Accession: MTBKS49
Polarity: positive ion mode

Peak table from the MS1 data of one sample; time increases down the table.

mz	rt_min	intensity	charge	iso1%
209.185	9.60	1.1e2	-	-
316.277	9.61	7.4e1	-	-
223.984	9.62	2.6e1	-	-
100.957	9.64	3.5e1	-	-
139.986	9.65	7.9e1	-	-
141.983	9.65	3.6e1	-	-
108.906	9.66	2.6e1	-	-
622.265	9.67	3.5e1	-	-
621.255	9.67	3.7e1	-	-
245.879	9.68	3.5e1	-	-
114.959	9.70	3.7e1	-	-
133.974	9.71	6.4e1	-	-
210.193	9.71	3.7e1	-	-
140.949	9.72	6.3e1	-	-
149.022	9.72	5.8e1	-	-
141.953	9.72	3.9e1	-	-
464.665	9.72	3.0e1	2	80
191.177	9.74	4.3e1	-	-
245.877	9.74	3.3e1	-	-
140.993	9.75	8.6e1	-	-
621.263	9.78	4.6e1	-	-
187.923	9.78	4.1e1	-	-
185.997	9.78	3.8e1	-	-
141.980	9.78	2.9e1	-	-
116.967	9.78	2.8e1	-	-
325.233	9.79	9.3e1	-	-
316.282	9.80	7.1e1	-	-
174.960	9.80	2.5e1	-	-
135.926	9.80	2.4e1	-	-
101.070	9.81	4.3e1	-	-
114.955	9.81	3.4e1	-	-
133.930	9.82	2.9e1	-	-
469.273	9.83	3.1e1	-	-
307.223	9.83	2.5e1	1	28
272.101	9.84	2.9e1	-	-
326.235	9.84	2.7e1	-	-
415.209	9.85	2.7e1	-	-
415.202	9.88	4.1e1	1	33
100.957	9.88	3.0e1	-	-
142.987	9.89	4.0e1	-	-
174.954	9.89	2.4e1	-	-
318.294	9.89	3.8e1	-	-
297.076	9.89	3.0e1	-	-
114.957	9.90	3.4e1	-	-
101.072	9.91	4.2e1	-	-
272.098	9.92	2.7e1	-	-
119.957	9.93	3.4e1	-	-
116.961	9.93	3.0e1	-	-
139.988	9.94	6.1e1	-	-
243.885	9.94	6.1e1	-	-
153.126	9.94	4.5e1	-	-
353.206	9.97	7.8e1	1	16
141.981	9.97	3.8e1	-	-
158.958	9.98	3.9e1	-	-
102.505	9.98	2.9e1	-	-
142.990	9.99	3.8e1	-	-
111.519	10.01	6.4e1	-	-
141.956	10.01	4.3e1	-	-
102.128	10.01	2.5e1	-	-
353.200	10.02	7.9e1	1	34
338.237	10.02	4.8e1	-	-
543.205	10.02	2.9e1	-	-
140.990	10.03	9.7e1	-	-
297.239	10.03	4.7e1	-	-
162.989	10.03	2.8e1	-	-
469.270	10.03	2.5e1	-	-
254.215	10.04	5.4e1	-	-
121.100	10.04	2.5e1	-	-
107.084	10.04	2.4e1	-	-
111.117	10.05	5.8e1	1	12
318.299	10.05	3.4e1	-	-
733.292	10.05	2.7e1	-	-
113.015	10.05	3.3e1	-	-
162.987	10.05	3.3e1	-	-
133.930	10.05	3.1e1	-	-
112.515	10.05	2.7e1	-	-
571.237	10.05	2.3e1	-	-
694.387	10.05	2.3e1	-	-
368.138	10.06	7.8e1	2	33
367.638	10.06	5.5e1	-	-
659.347	10.06	2.8e1	-	-
197.151	10.06	2.4e1	-	-
346.291	10.07	8.1e1	-	-
156.989	10.07	2.9e1	-	-
185.922	10.07	2.3e1	-	-
199.168	10.09	3.9e1	-	-
187.924	10.09	2.8e1	-	-
141.956	10.09	2.7e1	-	-
135.115	10.10	9.5e1	-	-
140.949	10.10	4.9e1	-	-
245.876	10.11	3.0e1	-	-
699.352	10.11	2.8e1	-	-
114.954	10.11	2.8e1	-	-
353.204	10.13	7.7e1	-	-
254.214	10.13	5.0e1	-	-
381.256	10.13	4.1e1	-	-
621.269	10.14	3.0e1	-	-
497.303	10.14	2.7e1	-	-
113.964	10.15	4.3e1	-	-
153.959	10.15	2.9e1	-	-
156.985	10.15	2.3e1	-	-
186.977	10.16	7.2e1	1	14
391.279	10.16	3.2e1	-	-
106.907	10.16	2.9e1	-	-
177.052	10.16	6.5e1	-	-
140.950	10.16	4.9e1	-	-
476.271	10.16	4.1e1	1	40
116.963	10.18	3.3e1	-	-
332.276	10.18	3.1e1	-	-
141.983	10.18	2.5e1	-	-
543.194	10.18	2.3e1	-	-
415.204	10.19	2.8e1	-	-
326.238	10.20	2.4e1	-	-
518.323	10.21	5.3e1	-	-
119.960	10.21	2.7e1	-	-
142.990	10.22	3.4e1	-	-
338.229	10.23	3.6e1	-	-
137.962	10.25	4.2e1	-	-
141.984	10.25	3.7e1	-	-
417.175	10.25	2.4e1	-	-
368.635	10.25	2.3e1	-	-
497.297	10.25	2.3e1	-	-
102.129	10.27	3.3e1	-	-
243.881	10.27	7.4e1	-	-
142.986	10.27	4.1e1	-	-
659.349	10.27	2.3e1	-	-
181.120	10.28	5.0e1	-	-
213.145	10.28	4.9e1	1	25
156.986	10.28	3.2e1	-	-
186.980	10.29	6.5e1	1	20
297.242	10.29	3.8e1	-	-
571.237	10.29	2.6e1	-	-
140.993	10.31	9.4e1	-	-
354.275	10.33	6.4e1	-	-
245.881	10.33	3.2e1	-	-
275.195	10.33	3.1e1	-	-
293.206	10.35	8.8e1	-	-
182.959	10.36	5.8e1	-	-
297.082	10.36	2.9e1	-	-
245.876	10.36	2.9e1	-	-
621.264	10.36	2.8e1	-	-
349.128	10.37	4.4e1	-	-
133.975	10.38	5.2e1	-	-
297.074	10.38	2.7e1	-	-
346.294	10.38	3.5e1	-	-
119.957	10.38	2.8e1	-	-
106.906	10.38	2.7e1	-	-
337.232	10.39	9.4e1	-	-
156.989	10.39	3.6e1	-	-
135.969	10.39	2.7e1	-	-
116.964	10.39	2.6e1	-	-
244.883	10.40	2.4e1	-	-
102.092	10.40	2.4e1	-	-
108.906	10.40	2.3e1	-	-
368.139	10.41	5.0e1	-	-
141.956	10.41	3.7e1	-	-
187.923	10.42	3.0e1	-	-
114.955	10.42	2.9e1	-	-
135.927	10.42	2.8e1	-	-
316.320	10.43	5.3e1	-	-
140.994	10.44	8.2e1	-	-
353.264	10.44	8.1e1	-	-
316.317	10.44	5.3e1	1	27
476.276	10.44	4.4e1	-	-
518.322	10.45	1.0e2	1	32
178.991	10.46	3.9e1	-	-
177.053	10.47	6.7e1	-	-
112.515	10.47	4.0e1	-	-
223.986	10.47	2.3e1	-	-
149.932	10.48	9.9e1	-	-
145.954	10.48	9.6e1	-	-
142.990	10.48	5.0e1	-	-
293.208	10.49	6.9e1	-	-
359.236	10.49	2.7e1	-	-
174.958	10.49	2.5e1	-	-
100.957	10.50	3.9e1	-	-
125.963	10.51	3.7e1	-	-
316.314	10.52	4.7e1	-	-
281.048	10.52	2.3e1	-	-
141.984	10.53	3.1e1	-	-
113.964	10.54	3.8e1	-	-
187.926	10.54	2.4e1	-	-
178.988	10.55	3.9e1	-	-
297.078	10.55	3.4e1	-	-
158.958	10.56	3.0e1	-	-
119.959	10.56	2.8e1	-	-
476.271	10.58	4.2e1	-	-
519.319	10.58	2.6e1	-	-
142.990	10.59	4.3e1	-	-
359.233	10.59	2.9e1	-	-
141.953	10.60	3.0e1	-	-
284.906	10.60	2.4e1	-	-
174.961	10.60	2.7e1	-	-
313.903	10.62	2.3e1	-	-
140.951	10.63	5.9e1	-	-
316.319	10.63	4.5e1	-	-
147.934	10.64	1.0e2	-	-
102.091	10.65	2.5e1	-	-
112.518	10.68	3.0e1	-	-
133.930	10.69	3.5e1	-	-
102.127	10.69	3.0e1	-	-
100.960	10.70	4.0e1	-	-
156.989	10.70	2.7e1	-	-
178.989	10.73	3.3e1	-	-
293.209	10.74	6.1e1	-	-
101.073	10.75	5.5e1	-	-
114.958	10.75	3.9e1	-	-
245.879	10.76	4.0e1	-	-
101.070	10.76	5.5e1	-	-
137.964	10.77	5.0e1	-	-
174.956	10.77	2.6e1	-	-
284.910	10.77	2.3e1	-	-
223.986	10.78	2.3e1	-	-
284.905	10.78	2.3e1	-	-
100.957	10.82	3.8e1	-	-
135.926	10.82	2.5e1	-	-
182.959	10.83	6.6e1	-	-
125.965	10.83	4.1e1	-	-
297.079	10.84	2.5e1	-	-
187.924	10.85	3.1e1	-	-
186.979	10.86	7.4e1	-	-
243.879	10.87	7.8e1	-	-
518.314	10.87	3.7e1	-	-
140.972	10.89	5.3e1	-	-
133.974	10.92	5.1e1	-	-
135.970	10.92	2.6e1	-	-
142.986	10.94	4.7e1	-	-
116.960	10.94	2.7e1	-	-
156.990	10.96	2.8e1	-	-
102.126	10.96	2.8e1	-	-
398.382	10.96	2.5e1	-	-
200.202	10.96	2.4e1	-	-
140.990	10.97	9.7e1	-	-
135.926	10.97	2.8e1	-	-
200.198	10.97	2.7e1	-	-
456.670	10.98	5.8e1	2	54
141.958	10.98	3.6e1	-	-
223.983	10.98	2.3e1	-	-
284.907	10.99	3.2e1	-	-
391.285	11.00	2.4e1	-	-
106.906	11.00	2.4e1	-	-
521.335	11.01	2.7e1	-	-
479.292	11.02	2.3e1	-	-
313.902	11.03	2.8e1	-	-
297.080	11.04	3.2e1	-	-
457.172	11.04	2.8e1	-	-
353.263	11.06	7.5e1	-	-
245.881	11.06	4.8e1	-	-
284.911	11.06	2.8e1	-	-
158.963	11.06	2.7e1	-	-
144.973	11.06	2.4e1	-	-
397.379	11.08	9.1e1	-	-
149.023	11.09	5.9e1	-	-
141.984	11.10	3.8e1	-	-
102.090	11.11	2.8e1	-	-
140.996	11.14	6.8e1	-	-
457.175	11.15	2.7e1	-	-
187.924	11.15	2.5e1	-	-
108.906	11.17	2.7e1	-	-
353.268	11.18	6.5e1	-	-
113.963	11.18	3.1e1	-	-
284.907	11.18	2.7e1	-	-
281.049	11.18	2.4e1	-	-
158.961	11.20	2.6e1	-	-
140.955	11.20	5.4e1	-	-
113.014	11.20	3.6e1	-	-
133.931	11.20	3.5e1	-	-
135.970	11.20	2.9e1	-	-
154.966	11.22	5.8e1	-	-
140.951	11.22	5.4e1	-	-
100.958	11.22	4.8e1	-	-
101.506	11.24	1.0e2	-	-
139.987	11.24	8.3e1	-	-
521.336	11.24	6.5e1	-	-
177.055	11.24	5.5e1	-	-
149.025	11.25	4.9e1	-	-
133.977	11.26	4.0e1	-	-
391.278	11.27	2.9e1	1	28
244.883	11.27	2.4e1	-	-
140.994	11.29	1.0e2	-	-
114.956	11.29	3.2e1	-	-
156.990	11.29	2.6e1	-	-
176.954	11.31	2.4e1	-	-
142.989	11.31	4.7e1	-	-
112.516	11.31	3.6e1	-	-
297.078	11.33	2.9e1	-	-
187.921	11.33	2.6e1	-	-
113.964	11.35	3.6e1	-	-
236.991	11.36	2.4e1	-	-
174.955	11.37	3.0e1	-	-
223.985	11.37	3.0e1	-	-
313.903	11.37	2.7e1	-	-
457.170	11.37	2.3e1	-	-
106.908	11.41	2.4e1	-	-
101.008	11.42	8.9e1	-	-
182.961	11.42	7.9e1	-	-
245.880	11.42	4.3e1	-	-
398.377	11.43	3.6e1	-	-
140.951	11.45	4.8e1	-	-
102.091	11.46	2.6e1	-	-
108.515	11.47	3.0e1	-	-
297.078	11.47	3.0e1	-	-
391.282	11.47	2.5e1	-	-
106.908	11.47	2.3e1	-	-
137.962	11.48	4.0e1	-	-
119.958	11.49	3.1e1	-	-
141.959	11.49	3.0e1	-	-
135.971	11.49	2.5e1	-	-
223.990	11.50	3.2e1	-	-
183.962	11.51	2.5e1	-	-
139.988	11.52	7.8e1	-	-
114.071	11.52	2.6e1	-	-
125.965	11.54	3.8e1	-	-
223.986	11.54	2.8e1	-	-
244.882	11.54	2.4e1	-	-
106.905	11.56	2.9e1	-	-
102.506	11.57	3.0e1	-	-
187.923	11.57	2.9e1	-	-
142.987	11.58	3.9e1	-	-
154.968	11.59	5.2e1	-	-
100.959	11.59	3.2e1	-	-
297.076	11.59	2.4e1	-	-
141.984	11.59	3.9e1	-	-
113.964	11.59	3.0e1	-	-
141.953	11.59	2.4e1	-	-
125.968	11.60	2.7e1	-	-
245.879	11.61	6.4e1	-	-
186.980	11.62	7.5e1	-	-
140.994	11.62	7.4e1	-	-
245.882	11.62	4.6e1	-	-
149.020	11.62	4.3e1	-	-
284.909	11.63	3.5e1	-	-
135.929	11.63	2.3e1	-	-
112.515	11.64	2.6e1	-	-
140.951	11.64	6.3e1	-	-
313.906	11.64	2.9e1	-	-
114.957	11.66	4.4e1	-	-
174.957	11.66	2.4e1	-	-
391.282	11.67	3.0e1	-	-
101.966	11.69	7.3e1	-	-
178.989	11.69	3.0e1	-	-
187.925	11.70	2.6e1	-	-
142.989	11.71	4.1e1	-	-
113.014	11.75	3.5e1	-	-
125.964	11.75	2.6e1	-	-
141.957	11.75	3.1e1	-	-
100.958	11.76	3.8e1	-	-
113.964	11.76	2.4e1	-	-
398.383	11.77	4.9e1	-	-
112.517	11.80	3.7e1	-	-
125.965	11.80	2.6e1	-	-
245.877	11.81	4.7e1	-	-
154.966	11.83	5.8e1	-	-
141.983	11.85	3.8e1	-	-
153.956	11.85	2.3e1	-	-
454.290	11.86	9.2e1	1	26
177.054	11.86	6.8e1	-	-
398.375	11.86	4.2e1	-	-
178.987	11.87	2.8e1	-	-
284.903	11.89	2.7e1	-	-
484.386	11.89	2.6e1	-	-
140.993	11.90	8.7e1	-	-
142.991	11.91	4.4e1	-	-
277.177	11.92	6.2e1	-	-
284.910	11.93	3.6e1	-	-
244.884	11.94	2.8e1	-	-
102.127	11.94	2.7e1	-	-
174.955	11.95	2.6e1	-	-
176.956	11.96	2.3e1	-	-
284.905	11.97	3.1e1	-	-
142.987	11.97	4.1e1	-	-
135.927	12.00	2.6e1	-	-
398.379	12.01	4.5e1	-	-
113.015	12.01	3.4e1	-	-
149.025	12.02	4.7e1	-	-
100.961	12.02	2.9e1	-	-
187.923	12.02	2.6e1	-	-
116.965	12.02	2.5e1	-	-
141.956	12.02	2.4e1	-	-
142.990	12.03	5.0e1	-	-
141.987	12.03	3.3e1	-	-
114.957	12.04	3.3e1	-	-
106.906	12.05	3.0e1	-	-
440.357	12.06	2.4e1	-	-
119.960	12.06	2.4e1	-	-
732.558	12.07	2.5e1	-	-
139.987	12.08	8.3e1	-	-
297.080	12.08	2.9e1	-	-
223.986	12.08	4.4e1	-	-
100.957	12.08	3.5e1	-	-
391.279	12.08	2.8e1	-	-
156.988	12.08	2.5e1	-	-
445.309	12.09	2.6e1	-	-
140.994	12.10	8.1e1	-	-
528.407	12.10	3.2e1	-	-
179.071	12.10	2.4e1	-	-
398.387	12.11	4.1e1	-	-
497.335	12.11	3.4e1	-	-
284.909	12.13	3.8e1	-	-
391.275	12.13	3.0e1	-	-
